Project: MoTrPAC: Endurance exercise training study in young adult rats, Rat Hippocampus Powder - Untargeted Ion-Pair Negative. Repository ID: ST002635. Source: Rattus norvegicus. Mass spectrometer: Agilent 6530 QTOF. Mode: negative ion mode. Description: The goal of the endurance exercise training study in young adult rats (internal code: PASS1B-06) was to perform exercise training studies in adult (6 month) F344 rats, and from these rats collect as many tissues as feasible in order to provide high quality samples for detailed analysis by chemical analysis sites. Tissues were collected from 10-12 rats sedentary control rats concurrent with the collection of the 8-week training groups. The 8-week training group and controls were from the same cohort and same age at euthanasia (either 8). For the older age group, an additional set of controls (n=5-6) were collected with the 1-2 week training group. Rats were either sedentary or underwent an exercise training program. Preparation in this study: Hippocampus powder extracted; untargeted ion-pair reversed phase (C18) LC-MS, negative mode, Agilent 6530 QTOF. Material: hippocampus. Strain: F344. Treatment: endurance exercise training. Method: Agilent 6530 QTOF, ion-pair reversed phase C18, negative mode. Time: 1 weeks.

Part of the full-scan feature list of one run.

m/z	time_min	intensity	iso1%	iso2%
1067.042	14.14	1.5e3	-	-
449.335	14.14	1.4e3	-	-
1180.066	14.14	1.4e3	-	-
1088.068	14.14	1.4e3	-	-
1128.070	14.14	1.3e3	-	-
1053.046	14.14	1.3e3	-	-
1084.054	14.14	1.2e3	-	-
1122.065	14.14	1.2e3	-	-
1020.054	14.14	1.1e3	-	-
913.005	14.14	1.1e3	-	-
986.062	14.14	1.1e3	-	-
1052.059	14.14	9.7e2	-	-
826.786	14.15	4.2e3	-	-
572.311	14.15	2.3e3	-	-
1197.058	14.15	2.1e3	-	-
1117.044	14.15	2.0e3	-	-
1191.057	14.15	1.9e3	-	-
1185.059	14.15	1.8e3	-	-
1159.058	14.15	1.7e3	-	-
1011.038	14.15	1.6e3	-	-
1118.063	14.15	1.5e3	-	-
1031.045	14.15	1.5e3	-	-
1138.056	14.15	1.4e3	-	-
1170.075	14.15	1.4e3	-	-
1027.027	14.15	1.4e3	-	-
1116.054	14.15	1.4e3	-	-
1047.045	14.15	1.4e3	-	-
1025.040	14.15	1.3e3	-	-
1050.063	14.15	1.3e3	-	-
1006.051	14.15	1.3e3	-	-
1110.065	14.15	1.3e3	-	-
546.264	14.15	1.3e3	-	-
1082.040	14.15	1.2e3	-	-
997.039	14.15	1.2e3	-	-
974.052	14.15	1.1e3	-	-
968.059	14.15	1.0e3	-	-
474.979	14.15	9.7e2	-	-
1079.050	14.17	1.7e3	-	-
1076.063	14.17	1.6e3	-	-
1102.054	14.17	1.5e3	-	-
1074.053	14.17	1.3e3	-	-
1174.069	14.17	1.1e3	-	-
1024.038	14.17	1.0e3	-	-
1112.038	14.19	1.4e3	-	-
960.027	14.19	1.1e3	-	-
965.022	14.19	1.1e3	-	-
1127.017	14.20	2.3e3	-	-
1149.014	14.20	2.1e3	99	-
1135.011	14.20	1.9e3	-	-
1043.006	14.20	1.5e3	-	-
387.015	14.20	1.3e3	-	-
1014.049	14.20	1.2e3	-	-
911.736	14.22	4.3e3	-	-
1166.662	14.22	3.8e3	-	-
316.912	14.22	2.5e3	-	-
1088.031	14.22	2.2e3	-	-
1172.034	14.22	1.9e3	-	-
1141.019	14.22	1.8e3	-	-
1069.006	14.22	1.8e3	-	-
1089.004	14.22	1.7e3	-	-
546.244	14.22	1.5e3	-	-
1015.010	14.22	1.5e3	-	-
528.456	14.22	1.4e3	-	-
959.005	14.22	1.1e3	-	-
741.789	14.24	4.2e3	-	-
996.713	14.24	3.4e3	-	-
717.393	14.24	2.6e3	-	-
327.188	14.24	2.5e3	-	-
401.887	14.24	2.3e3	-	-
391.276	14.24	2.3e3	-	-
468.272	14.24	2.2e3	-	-
1039.004	14.24	2.0e3	-	-
1109.011	14.24	2.0e3	-	-
1153.010	14.24	1.9e3	-	-
1155.017	14.24	1.9e3	93	103
1143.011	14.24	1.8e3	-	-
1107.014	14.24	1.7e3	-	-
1197.010	14.24	1.7e3	-	-
824.344	14.24	1.6e3	-	-
999.002	14.24	1.4e3	-	-
1017.004	14.24	1.3e3	-	-
957.002	14.24	1.1e3	-	-
969.005	14.24	9.8e2	-	-
469.268	14.24	9.5e2	-	-
494.272	14.25	2.6e3	-	-
1012.022	14.25	1.4e3	-	-
1185.012	14.27	2.3e3	-	-
739.373	14.27	2.3e3	64	-
1184.032	14.27	2.2e3	-	-
1161.017	14.27	2.1e3	-	-
486.862	14.27	2.0e3	-	-
1151.006	14.27	2.0e3	-	-
1085.012	14.27	2.0e3	-	-
1171.015	14.27	2.0e3	90	93
1167.022	14.27	1.9e3	105	-
1145.012	14.27	1.9e3	-	-
1115.005	14.27	1.9e3	-	-
231.935	14.27	1.9e3	-	-
1146.999	14.27	1.8e3	-	-
984.996	14.27	1.7e3	-	-
1103.010	14.27	1.7e3	104	-
1131.022	14.27	1.7e3	-	-
1018.015	14.27	1.6e3	-	-
1079.016	14.27	1.6e3	-	-
771.163	14.27	1.5e3	-	-
1033.000	14.27	1.5e3	-	-
686.189	14.27	1.4e3	-	-
918.998	14.27	1.3e3	-	-
974.017	14.27	1.2e3	-	-
1005.000	14.27	1.2e3	-	-
947.006	14.27	1.2e3	-	-
986.999	14.27	1.2e3	-	-
551.016	14.27	1.2e3	-	-
640.383	14.27	1.1e3	-	-
963.002	14.27	1.1e3	-	-
961.004	14.27	1.1e3	-	-
949.009	14.27	1.1e3	88	-
407.251	14.27	1.0e3	-	-
598.326	14.29	2.6e3	-	-
1072.017	14.29	2.0e3	-	-
1167.002	14.29	2.0e3	-	-
1179.023	14.29	1.9e3	-	-
1119.012	14.29	1.9e3	-	-
1016.013	14.29	1.7e3	-	-
1073.006	14.29	1.7e3	-	-
434.272	14.29	1.5e3	-	-
469.015	14.29	1.5e3	-	-
990.009	14.29	1.5e3	-	-
225.180	14.29	1.4e3	-	-
1021.004	14.29	1.4e3	-	-
603.352	14.29	1.4e3	-	-
1019.002	14.29	1.3e3	-	-
966.009	14.29	1.2e3	-	-
540.356	14.29	1.2e3	-	-
115.918	14.29	1.2e3	-	-
942.000	14.29	1.2e3	-	-
516.238	14.29	1.1e3	-	-
922.995	14.29	1.0e3	-	-
656.813	14.30	3.3e3	-	-
1038.009	14.30	2.3e3	-	-
1154.029	14.30	2.2e3	-	-
1133.016	14.30	2.1e3	98	-
1181.020	14.30	2.1e3	-	-
1122.998	14.30	2.1e3	87	-
1189.018	14.30	2.0e3	-	-
1118.029	14.30	2.0e3	-	-
1052.017	14.30	1.8e3	-	-
1191.019	14.30	1.8e3	92	-
1111.020	14.30	1.7e3	-	-
1051.009	14.30	1.6e3	-	-
1077.007	14.30	1.6e3	-	-
1058.031	14.30	1.6e3	-	-
986.013	14.30	1.5e3	-	-
1067.005	14.30	1.5e3	-	-
1081.010	14.30	1.5e3	-	-
988.017	14.30	1.5e3	-	-
1000.997	14.30	1.4e3	-	-
1037.010	14.30	1.3e3	-	-
977.005	14.30	1.3e3	-	-
415.341	14.30	1.0e3	-	-
926.015	14.30	1.0e3	-	-
932.004	14.30	1.0e3	-	-
956.979	14.30	9.8e2	-	-
1188.032	14.32	1.9e3	-	-
1054.024	14.32	1.9e3	-	-
1195.017	14.32	1.8e3	-	-
1102.036	14.32	1.8e3	-	-
1137.025	14.32	1.7e3	-	-
1069.021	14.32	1.5e3	-	-
141.013	14.32	1.5e3	-	-
1061.013	14.32	1.5e3	-	-
1011.010	14.32	1.4e3	-	-
934.014	14.32	1.2e3	-	-
556.266	14.32	1.1e3	-	-
526.347	14.32	1.1e3	-	-
496.294	14.34	2.2e3	-	-
1159.006	14.34	1.8e3	96	-
1174.022	14.34	1.8e3	-	-
1090.020	14.34	1.7e3	-	-
998.009	14.34	1.6e3	-	-
1003.000	14.34	1.3e3	-	-
968.016	14.34	1.2e3	-	-
943.003	14.34	9.7e2	-	-
937.001	14.34	9.6e2	-	-
484.263	14.35	4.1e3	41	-
130.941	14.35	2.8e3	-	-
347.141	14.35	2.7e3	-	-
1070.017	14.35	2.2e3	-	-
1104.034	14.35	2.1e3	-	-
1092.017	14.35	2.0e3	-	-
1128.027	14.35	1.9e3	89	94
472.251	14.35	1.9e3	-	-
1162.034	14.35	1.8e3	-	-
1144.033	14.35	1.7e3	-	-
1153.028	14.35	1.7e3	-	-
1094.033	14.35	1.7e3	-	-
1101.006	14.35	1.7e3	-	-
1036.018	14.35	1.6e3	-	-
1026.017	14.35	1.6e3	-	-
938.004	14.35	1.3e3	-	-
1010.995	14.35	1.3e3	-	-
469.275	14.35	1.1e3	-	-
587.313	14.35	1.0e3	-	-
774.992	14.37	3.9e3	-	-
859.971	14.37	3.0e3	38	-
1148.030	14.37	2.6e3	-	-
1029.919	14.37	2.2e3	-	-
1086.027	14.37	2.1e3	-	-
1112.025	14.37	2.1e3	-	-
1114.890	14.37	2.0e3	-	-
1136.021	14.37	2.0e3	-	-
1144.018	14.37	2.0e3	-	-
1146.030	14.37	1.8e3	-	-
1022.012	14.37	1.8e3	-	-
1159.023	14.37	1.8e3	-	-
1169.013	14.37	1.7e3	110	95
1074.023	14.37	1.7e3	-	-
1080.025	14.37	1.7e3	-	-
1114.031	14.37	1.7e3	-	-
1014.019	14.37	1.6e3	-	-
1008.008	14.37	1.5e3	-	-
1046.998	14.37	1.5e3	-	-
143.987	14.37	1.5e3	-	-
1027.004	14.37	1.5e3	-	-
1039.003	14.37	1.4e3	-	-
945.991	14.37	1.2e3	-	-
1065.006	14.37	1.2e3	-	-
940.007	14.37	1.1e3	-	-
563.292	14.37	1.1e3	-	-
993.017	14.37	1.1e3	-	-
899.004	14.37	9.4e2	-	-
435.089	14.39	4.0e3	-	-
520.065	14.39	4.0e3	-	-
1178.018	14.39	2.2e3	-	-
1141.003	14.39	2.0e3	-	-
1096.014	14.39	1.9e3	88	103
1120.015	14.39	1.9e3	102	104
1116.026	14.39	1.9e3	75	103
1108.017	14.39	1.9e3	-	-
1050.028	14.39	1.8e3	-	-
1162.019	14.39	1.8e3	-	-
1024.024	14.39	1.7e3	-	-
840.199	14.39	1.7e3	-	-
1013.003	14.39	1.6e3	-	-
1000.019	14.39	1.5e3	-	-
542.301	14.39	1.4e3	-	-
1023.003	14.39	1.4e3	-	-
976.022	14.39	1.3e3	-	-
1036.994	14.39	1.3e3	-	-
723.021	14.39	1.3e3	-	-
925.172	14.39	1.3e3	-	-
585.276	14.39	1.2e3	-	-
1146.120	14.39	1.0e3	-	-
1040.012	14.40	2.2e3	-	-
1140.027	14.40	2.0e3	-	-
1100.025	14.40	1.9e3	-	-
1024.005	14.40	1.9e3	-	-
1190.015	14.40	1.9e3	70	102
1074.013	14.40	1.8e3	-	-
1034.016	14.40	1.8e3	-	-
1094.997	14.40	1.8e3	-	-
1082.014	14.40	1.8e3	-	-
498.281	14.40	1.8e3	-	-
512.293	14.40	1.7e3	-	-
277.140	14.40	1.7e3	-	-
1111.017	14.40	1.6e3	-	-
1004.017	14.40	1.5e3	89	91
970.006	14.40	1.5e3	86	-
670.249	14.40	1.5e3	-	-
994.012	14.40	1.4e3	-	-
990.994	14.40	1.4e3	-	-
892.986	14.40	1.3e3	73	-
1052.997	14.40	1.3e3	-	-
556.287	14.40	1.3e3	-	-
924.015	14.40	1.3e3	-	-
491.307	14.40	1.2e3	-	-
926.997	14.40	1.0e3	-	-
751.387	14.40	1.0e3	-	-
379.146	14.42	2.5e3	-	-
1028.017	14.42	2.0e3	-	-
1182.032	14.42	1.9e3	-	-
1076.008	14.42	1.9e3	-	-
1058.010	14.42	1.7e3	-	-
1178.039	14.42	1.6e3	-	-
1063.007	14.42	1.5e3	-	-
1151.024	14.42	1.5e3	114	-
1033.014	14.42	1.5e3	-	-
1023.016	14.42	1.3e3	-	-
1095.118	14.42	1.3e3	-	-
964.000	14.42	1.2e3	91	-
1069.002	14.42	1.2e3	-	-
481.288	14.42	1.2e3	-	-
948.996	14.42	9.7e2	-	-
722.019	14.44	4.0e3	-	-
806.998	14.44	3.4e3	-	-
1028.006	14.44	2.4e3	71	57
1114.019	14.44	2.1e3	-	-
1048.012	14.44	2.0e3	-	-
1132.033	14.44	1.8e3	-	-
1166.018	14.44	1.7e3	-	-
1060.025	14.44	1.6e3	-	-
977.995	14.44	1.3e3	-	-
933.999	14.44	1.2e3	-	-
920.004	14.44	1.2e3	77	-
570.311	14.44	1.2e3	-	-
551.309	14.44	9.6e2	-	-
891.977	14.45	3.6e3	-	-
976.955	14.45	3.0e3	-	-
475.306	14.45	2.6e3	-	-
494.306	14.45	2.3e3	-	-
1146.900	14.45	2.3e3	-	-
573.299	14.45	2.2e3	-	-
1196.035	14.45	2.1e3	-	-
412.307	14.45	2.0e3	-	-
586.311	14.45	2.0e3	-	-
1148.020	14.45	1.9e3	-	-
1094.022	14.45	1.9e3	-	-
1124.029	14.45	1.9e3	-	-
589.375	14.45	1.8e3	-	-
1164.032	14.45	1.8e3	-	-
1113.004	14.45	1.8e3	-	-
787.228	14.45	1.7e3	-	-
1042.009	14.45	1.7e3	-	-
1046.015	14.45	1.6e3	-	-
801.966	14.45	1.6e3	-	-
1012.014	14.45	1.4e3	-	-
617.277	14.45	1.4e3	-	-
554.284	14.45	1.3e3	-	-
957.178	14.45	1.3e3	-	-
857.992	14.45	1.2e3	-	-
585.328	14.45	1.2e3	-	-
972.018	14.45	1.2e3	-	-
950.014	14.45	1.1e3	-	-
930.009	14.45	1.1e3	-	-
1127.124	14.45	1.1e3	-	-
928.010	14.45	1.1e3	-	-
648.317	14.47	1.8e3	-	-
1176.030	14.47	1.8e3	-	-
1056.018	14.47	1.8e3	-	-
1187.028	14.47	1.7e3	-	-
1110.015	14.47	1.6e3	-	-
1068.025	14.47	1.6e3	-	-
702.251	14.47	1.5e3	-	-
504.373	14.47	1.2e3	-	-
962.013	14.47	1.2e3	-	-
931.995	14.47	1.1e3	-	-
619.275	14.47	1.1e3	-	-
988.994	14.47	1.0e3	-	-
987.004	14.47	1.0e3	-	-
1198.028	14.49	2.2e3	-	-
1172.022	14.49	2.1e3	-	-
872.007	14.49	2.0e3	-	-
1106.023	14.49	1.9e3	-	-
978.011	14.49	1.6e3	-	-
992.013	14.49	1.6e3	-	-
1006.019	14.49	1.5e3	67	-
497.301	14.49	1.5e3	-	-
1032.012	14.49	1.5e3	-	-
1002.003	14.49	1.5e3	-	-
952.008	14.49	1.2e3	-	-
808.000	14.49	1.2e3	-	-
944.002	14.49	1.1e3	63	-
960.990	14.49	1.0e3	-	-
364.133	14.50	2.8e3	-	-
1106.012	14.50	2.1e3	-	-
1044.009	14.50	1.8e3	-	-
1078.018	14.50	1.7e3	-	-
1124.013	14.50	1.7e3	-	-
493.325	14.50	1.6e3	-	-
896.003	14.50	1.2e3	-	-
789.007	14.50	1.1e3	-	-
811.582	14.50	1.1e3	-	-
967.006	14.50	1.0e3	-	-
407.257	14.50	1.0e3	-	-
1025.020	14.50	1.0e3	-	-
1084.017	14.52	2.0e3	-	-
1064.014	14.52	1.8e3	-	-
1104.014	14.52	1.7e3	-	-
1154.017	14.52	1.7e3	-	-
1020.009	14.52	1.7e3	-	-
489.354	14.52	1.7e3	-	-
685.261	14.52	1.6e3	-	-
1014.004	14.52	1.5e3	-	-
1163.018	14.52	1.5e3	-	-
868.039	14.52	1.4e3	-	-
1047.012	14.52	1.3e3	-	-
787.591	14.52	1.2e3	-	-
926.005	14.52	1.0e3	-	-
572.296	14.54	4.0e3	-	-
1190.031	14.54	2.2e3	-	-
132.921	14.54	1.6e3	-	-
1186.021	14.54	1.6e3	-	-
1193.030	14.54	1.5e3	-	-
1041.018	14.54	1.5e3	-	-
709.261	14.54	1.5e3	-	-
1185.032	14.54	1.5e3	-	-
1191.019	14.54	1.3e3	-	-
1141.021	14.54	1.3e3	111	-
1057.005	14.54	1.3e3	-	-
958.007	14.54	1.3e3	-	-
